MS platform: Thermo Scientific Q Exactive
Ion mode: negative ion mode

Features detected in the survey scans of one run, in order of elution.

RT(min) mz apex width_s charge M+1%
16.87 97.000 1.7e5 9 - -
16.87 78.982 5.4e4 7 - -
16.88 109.041 1.2e5 41 - -
16.88 95.010 1.1e5 3 - -
16.88 91.030 4.8e4 7 - -
16.88 120.057 4.0e4 21 - -
16.89 270.003 2.4e5 33 - -
16.89 192.957 2.3e5 4 - -
16.89 156.001 2.1e5 201 - -
16.89 148.973 3.9e4 55 - -
16.90 95.980 3.9e5 206 - -
16.90 156.928 3.4e5 5 - -
16.91 96.977 2.6e5 189 - -
16.91 96.939 2.0e5 12 - -
16.91 227.005 1.1e5 200 - -
16.91 145.098 5.8e4 90 - -
16.91 154.940 4.9e4 12 - -
16.93 96.985 7.5e4 32 - -
16.93 161.944 7.3e4 9 - -
16.94 162.940 2.8e5 12 - -
16.95 134.925 4.8e4 10 - -
16.97 160.949 3.6e5 10 - -
16.97 330.880 1.2e5 10 - -
16.97 95.986 7.7e4 9 - -
16.98 116.960 2.8e5 10 - -
16.98 232.902 1.6e5 16 - -
16.98 238.859 1.1e5 7 - -
16.98 334.838 7.9e4 7 - -
16.98 167.983 5.2e4 185 - -
16.98 254.891 5.1e4 6 - -
16.98 292.828 4.2e4 7 - -
16.98 180.038 4.2e4 200 - -
16.98 174.955 4.2e4 37 - -
16.99 140.963 3.7e5 2 - -
16.99 252.892 2.3e5 8 - -
16.99 141.070 2.1e5 3 - -
16.99 292.924 1.6e5 9 - -
16.99 196.926 1.2e5 8 - -
16.99 156.005 1.1e5 59 - -
16.99 271.999 9.5e4 29 - -
16.99 296.882 9.2e4 8 - -
16.99 160.968 8.5e4 11 - -
16.99 365.051 6.8e4 31 - -
16.99 122.025 4.5e4 8 - -
16.99 150.947 4.3e4 10 - -
17.00 294.903 2.7e5 14 - -
17.00 112.986 2.2e5 320 - -
17.00 230.913 1.0e5 8 - -
17.01 212.957 2.4e5 8 - -
17.01 130.060 2.3e5 280 - -
17.01 256.947 1.7e5 8 - -
17.01 140.963 1.5e5 4 - -
17.01 216.994 7.5e4 13 - -
17.01 270.935 6.5e4 9 - -
17.01 139.976 5.4e4 12 - -
17.01 157.986 5.2e4 10 - -
17.01 72.969 4.8e4 8 - -
17.01 197.020 4.3e4 43 - -
17.02 142.975 2.9e5 13 1 10
17.02 276.854 1.3e5 6 - -
17.02 290.935 8.7e4 9 - -
17.02 320.843 7.8e4 4 - -
17.02 296.901 7.0e4 6 - -
17.02 139.994 4.7e4 10 - -
17.02 154.940 4.6e4 8 - -
17.02 117.955 4.2e4 10 - -
17.02 132.946 4.0e4 11 - -
17.02 92.025 3.9e4 8 - -
17.02 256.864 3.8e4 4 - -
17.03 238.917 1.1e5 7 - -
17.03 120.020 6.6e4 213 - -
17.03 159.973 4.8e4 9 - -
17.04 216.928 2.1e5 8 - -
17.04 194.908 1.8e5 6 - -
17.04 96.960 1.6e5 10 - -
17.04 222.885 1.3e5 5 - -
17.04 96.939 1.3e5 15 - -
17.04 256.966 9.4e4 9 - -
17.04 198.962 7.5e4 6 - -
17.04 272.895 6.9e4 6 - -
17.04 255.971 4.6e4 7 - -
17.04 136.962 4.3e4 4 - -
17.04 270.906 4.1e4 5 - -
17.05 260.880 3.1e5 6 - -
17.05 318.864 2.4e5 6 - -
17.05 314.906 2.4e5 8 - -
17.05 280.908 1.5e5 7 - -
17.05 358.857 7.8e4 5 - -
17.05 229.059 6.7e4 8 - -
17.05 378.886 6.3e4 6 - -
17.05 320.862 5.9e4 6 - -
17.05 374.927 4.9e4 6 - -
17.05 316.904 4.5e4 6 - -
17.05 254.875 3.9e4 4 - -
17.05 402.846 3.9e4 5 - -
17.05 276.950 3.4e5 9 - -
17.05 342.825 8.9e4 6 - -
17.05 118.951 6.6e4 7 - -
17.05 240.890 5.5e4 6 - -
17.06 240.973 2.4e5 10 - -
17.06 214.939 2.2e5 8 - -
17.06 342.883 2.2e5 7 - -
17.06 326.851 1.8e5 6 - -
17.06 274.961 1.3e5 6 - -
17.06 304.888 9.7e4 5 - -
17.06 224.916 9.0e4 6 - -
17.06 304.870 7.3e4 6 - -
17.06 254.932 6.0e4 5 - -
17.06 336.888 5.7e4 7 - -
17.06 412.882 5.3e4 9 - -
17.06 159.053 4.5e4 8 - -
17.06 388.852 4.3e4 3 - -
17.07 134.973 2.5e5 9 - -
17.07 180.952 1.3e5 8 - -
17.07 366.844 7.4e4 5 - -
17.07 386.873 7.1e4 6 - -
17.07 176.044 6.6e4 7 - -
17.07 91.030 6.5e4 5 - -
17.07 206.911 6.4e4 5 - -
17.07 300.930 4.5e4 2 - -
17.08 310.878 3.1e5 5 - -
17.08 396.909 1.3e5 7 - -
17.08 362.911 1.2e5 6 - -
17.08 254.961 7.2e4 7 - -
17.08 460.888 5.8e4 3 - -
17.09 336.971 3.9e5 10 - -
17.09 384.893 3.1e5 7 - -
17.09 392.881 2.4e5 6 - -
17.09 222.943 1.8e5 7 - -
17.09 264.934 1.5e5 6 - -
17.09 350.870 1.4e5 5 - -
17.09 424.886 1.4e5 6 - -
17.09 198.966 1.3e5 10 - -
17.09 256.921 1.3e5 8 - -
17.09 288.896 1.2e5 6 - -
17.09 408.855 1.1e5 7 - -
17.09 260.937 8.4e4 6 - -
17.09 372.878 7.0e4 3 - -
17.09 296.958 6.3e4 6 - -
17.09 256.996 6.0e4 6 - -
17.09 178.980 5.9e4 5 - -
17.09 386.892 5.4e4 3 - -
17.09 448.847 5.3e4 3 - -
17.09 178.896 4.1e4 6 - -
17.10 400.925 3.2e5 7 - -
17.10 201.020 1.9e5 13 - -
17.10 206.950 1.1e5 6 - -
17.10 296.943 9.5e4 8 - -
17.10 128.045 8.9e4 103 - -
17.10 420.972 7.1e4 2 - -
17.10 490.858 6.9e4 5 - -
17.10 478.912 6.7e4 5 - -
17.10 418.891 5.7e4 5 - -
17.10 468.876 5.6e4 5 - -
17.10 348.917 5.3e4 4 - -
17.11 458.967 3.0e5 8 - -
17.11 418.974 2.6e5 10 - -
17.11 466.896 2.4e5 6 - -
17.11 334.896 1.9e5 13 - -
17.11 346.938 1.7e5 8 - -
17.11 320.914 1.4e5 8 - -
17.11 400.868 1.4e5 9 - -
17.11 506.889 1.4e5 4 - -
17.11 370.899 1.2e5 7 - -
17.11 158.939 1.1e5 4 - -
17.11 534.904 9.9e4 6 - -
17.11 416.842 9.3e4 6 - -
17.11 221.948 9.0e4 6 - -
17.11 386.949 8.9e4 7 - -
17.11 322.893 6.1e4 7 - -
17.12 380.935 4.2e5 11 - -
17.12 240.992 3.1e5 11 - -
17.12 482.928 2.7e5 6 - -
17.12 240.947 2.2e5 14 - -
17.12 194.906 1.7e5 3 - -
17.12 428.940 1.3e5 6 - -
17.12 177.983 1.3e5 11 - -
17.12 646.934 1.3e5 4 - -
17.12 540.969 1.3e5 7 - -
17.12 306.919 1.1e5 5 - -
17.12 526.917 1.1e5 5 - -
17.12 482.870 9.9e4 9 - -
17.12 432.873 9.2e4 5 - -
17.12 378.962 8.7e4 8 - -
17.12 444.914 8.5e4 5 - -
17.12 572.861 7.3e4 5 - -
17.12 338.969 7.2e4 6 - -
17.12 138.970 7.1e4 7 - -
17.12 295.089 6.2e4 2 - -
17.13 442.935 4.4e5 7 - -
17.13 144.975 4.1e5 11 - -
17.13 376.907 3.6e5 10 - -
17.13 268.924 1.8e5 10 - -
17.13 474.883 1.7e5 7 - -
17.13 452.902 1.4e5 5 - -
17.13 498.844 1.0e5 5 - -
17.13 121.031 1.0e5 14 - -
17.13 212.090 6.6e4 4 - -
17.13 155.032 5.1e4 5 - -
17.14 101.981 4.0e5 5 - -
17.14 408.912 2.8e5 6 - -
17.14 98.975 2.7e5 6 - -
17.14 180.931 2.2e5 5 - -
17.14 548.899 1.8e5 6 - -
17.14 402.917 1.6e5 9 - -
17.14 498.902 1.3e5 8 - -
17.14 564.874 1.2e5 10 - -
17.14 262.876 9.8e4 5 - -
17.14 272.922 8.0e4 7 - -
17.14 549.960 7.9e4 6 - -
17.14 435.944 7.4e4 7 - -
17.14 328.792 7.0e4 5 - -
17.14 80.012 6.7e4 6 - -
17.14 386.782 6.3e4 2 - -
17.14 584.959 6.1e4 5 - -
17.15 222.913 3.9e5 4 - -
17.15 322.000 3.5e5 19 - -
17.15 322.995 2.8e5 17 - -
17.15 458.910 2.8e5 10 - -
17.15 462.938 2.3e5 10 - -
17.15 436.928 2.1e5 8 - -
17.15 304.852 1.7e5 3 - -
17.15 564.931 1.6e5 7 - -
17.15 246.856 1.3e5 6 - -
17.15 544.941 1.2e5 7 - -
17.15 206.975 1.0e5 8 - -
17.15 616.908 9.8e4 8 - -
17.15 82.003 9.6e4 4 - -
17.15 288.978 8.9e4 4 - -
17.15 182.988 8.7e4 9 - -
17.15 596.879 8.3e4 3 - -
17.15 728.937 8.0e4 3 - -
17.15 346.962 7.1e4 6 - -
17.16 524.938 3.9e5 10 - -
17.16 99.038 2.7e5 3 - -
17.16 490.915 2.4e5 8 - -
17.16 572.918 2.4e5 8 - -
17.16 435.952 2.2e5 12 - -
17.16 280.985 2.1e5 12 - -
17.16 556.887 2.1e5 8 - -
17.16 510.943 2.1e5 12 - -
17.16 630.903 1.9e5 5 - -
17.16 500.977 1.6e5 8 - -
17.16 247.106 1.5e5 14 - -
17.16 354.925 1.2e5 7 - -
17.16 344.932 1.1e5 7 - -
17.16 283.029 9.2e4 5 - -
17.16 127.040 7.9e4 2 - -
17.17 181.087 2.5e5 4 - -
17.17 162.940 1.8e5 3 - -
17.17 173.957 9.6e4 6 - -
17.17 236.065 9.3e4 6 - -
17.17 174.955 8.6e4 4 - -
17.17 93.046 8.0e4 3 - -
17.17 132.086 8.0e4 11 - -
17.17 427.956 7.6e4 5 - -
17.18 196.994 3.5e5 8 - -
17.18 304.940 3.4e5 16 - -
17.18 232.979 2.8e5 6 - -
17.18 248.985 2.3e5 9 - -
17.18 518.931 1.4e5 14 - -
17.18 164.978 1.2e5 7 - -
17.18 533.977 9.3e4 9 - -
17.19 736.925 1.2e5 6 - -
17.19 426.935 1.1e5 5 - -
17.19 485.998 1.0e5 4 - -
17.19 141.052 1.0e5 4 - -
17.19 261.979 9.6e4 8 - -
17.19 143.999 9.2e4 7 - -
17.19 508.938 8.6e4 3 - -
17.19 496.949 7.9e4 5 - -
17.20 540.912 3.8e5 10 - -
17.20 533.986 2.5e5 7 - -
17.20 109.041 2.0e5 4 - -
17.20 205.974 1.7e5 14 - -
17.20 638.890 1.6e5 9 - -
17.20 329.980 1.5e5 12 - -
17.20 82.030 1.2e5 67 - -
17.20 141.194 1.1e5 7 - -
17.20 370.981 9.8e4 7 - -
17.21 696.932 3.9e5 13 - -
17.21 606.941 3.6e5 11 - -
17.21 674.950 3.0e5 15 - -
17.21 483.937 2.3e5 3 - -
17.21 592.947 2.2e5 10 - -
17.21 330.964 2.1e5 7 - -
17.21 712.907 1.5e5 6 - -
17.21 353.949 1.5e5 11 - -
17.21 470.925 1.2e5 7 - -
17.21 484.919 1.2e5 7 - -
17.21 654.921 2.5e5 8 - -
17.21 283.961 1.7e5 9 - -
17.21 618.923 1.4e5 4 - -
17.21 446.929 1.3e5 4 - -
17.21 280.969 1.3e5 5 - -
17.22 688.945 3.3e5 13 - -
17.22 778.935 3.0e5 12 - -
17.22 246.858 1.7e5 15 - -
17.22 720.893 1.6e5 7 - -
17.22 143.071 1.6e5 10 - -
17.22 314.969 1.6e5 10 - -
17.22 728.880 1.4e5 4 - -
17.22 646.877 1.3e5 9 - -
17.22 802.896 1.3e5 10 - -
17.22 413.943 9.2e4 5 - -
17.23 411.983 3.2e5 16 - -
17.23 568.986 3.1e5 14 - -
17.23 412.967 2.9e5 13 - -
17.23 98.975 2.8e5 6 - -
17.23 794.966 2.4e5 13 - -
17.23 166.994 2.4e5 19 - -
17.23 580.905 1.9e5 6 - -
17.23 487.931 1.8e5 4 - -
17.23 756.953 1.7e5 15 - -
17.23 585.936 1.4e5 5 - -
17.23 552.026 1.4e5 7 - -
17.23 388.922 1.2e5 6 - -
17.23 554.461 1.1e5 7 - -
17.23 574.910 8.9e4 4 - -
17.24 130.060 2.5e5 23 - -
17.24 74.024 2.0e5 4 - -
17.24 454.945 1.9e5 6 - -
17.24 305.190 1.5e5 5 - -
17.24 510.962 1.2e5 7 - -
17.24 525.999 1.1e5 6 - -
17.24 387.265 6.6e4 3 - -
17.25 232.965 1.6e5 8 - -
17.25 575.987 1.3e5 8 - -
17.25 155.032 1.1e5 6 - -
17.26 528.932 2.8e5 6 - -
17.26 495.946 2.7e5 6 - -
17.26 565.940 2.3e5 4 - -
17.26 491.953 1.4e5 9 - -
17.26 369.972 1.3e5 4 - -
17.26 682.962 1.2e5 8 - -
17.26 581.943 1.1e5 5 - -
17.27 712.963 3.9e5 16 - -
17.27 512.958 2.6e5 6 - -
17.27 860.937 1.9e5 7 - -
17.27 468.707 1.2e5 4 - -
17.27 700.926 1.2e5 4 - -
17.27 558.943 1.1e5 5 - -
17.28 558.454 2.6e5 11 - -
17.28 227.005 2.0e5 10 - -
17.28 138.988 2.0e5 8 - -
17.28 112.052 1.8e5 125 - -
17.28 492.006 1.5e5 4 - -
17.28 212.090 1.1e5 7 - -
17.29 181.087 3.1e5 24 - -
17.29 236.065 2.0e5 10 - -
17.30 213.086 3.8e5 21 - -
17.30 577.950 3.5e5 11 1 39
17.30 493.985 3.2e5 13 - -
17.30 536.947 3.0e5 10 - -
17.30 263.149 2.3e5 13 - -
17.30 517.453 2.1e5 6 - -
17.30 151.061 1.7e5 13 - -
17.31 386.943 4.4e5 19 - -
17.31 744.911 2.6e5 8 - -
17.31 746.987 2.3e5 8 - -
17.31 265.075 1.9e5 11 - -
17.31 600.934 1.9e5 3 - -
17.31 197.049 1.9e5 12 - -
17.31 137.028 1.8e5 8 - -
17.31 221.031 1.6e5 4 - -
17.31 838.955 1.5e5 6 - -
17.31 755.977 1.4e5 8 - -
17.32 692.939 4.0e5 20 - -
17.32 569.934 3.4e5 12 - -
17.32 614.958 2.6e5 15 - -
17.32 652.437 1.4e5 14 - -
17.33 594.961 4.1e5 12 - -
17.33 120.016 3.5e5 16 - -
17.33 98.975 3.1e5 11 - -
17.33 180.931 3.1e5 20 - -
17.33 442.964 2.7e5 10 - -
17.33 180.038 1.9e5 11 - -
17.33 650.989 1.4e5 10 - -
17.34 475.950 4.2e5 15 - -
17.34 552.027 3.4e5 5 - -
17.34 610.936 3.3e5 8 - -
17.34 568.010 2.1e5 6 - -
17.34 517.955 2.0e5 17 - -
17.34 203.033 1.4e5 12 - -
17.34 452.984 1.4e5 9 - -
17.34 500.964 1.4e5 4 - -
17.34 590.941 1.3e5 3 - -
17.34 737.962 7.6e4 4 - -
17.35 265.017 4.0e5 26 - -
17.35 224.999 3.7e5 37 - -
17.35 404.003 3.5e5 20 - -
17.35 181.088 3.1e5 4 - -
17.35 698.997 2.5e5 6 - -
17.35 606.998 2.4e5 3 - -
17.35 478.975 1.9e5 5 - -
17.35 225.994 1.9e5 10 - -
17.35 532.954 1.6e5 11 - -
17.36 550.948 4.4e5 26 - -
17.36 696.960 1.9e5 4 - -
17.36 783.458 1.7e5 6 - -
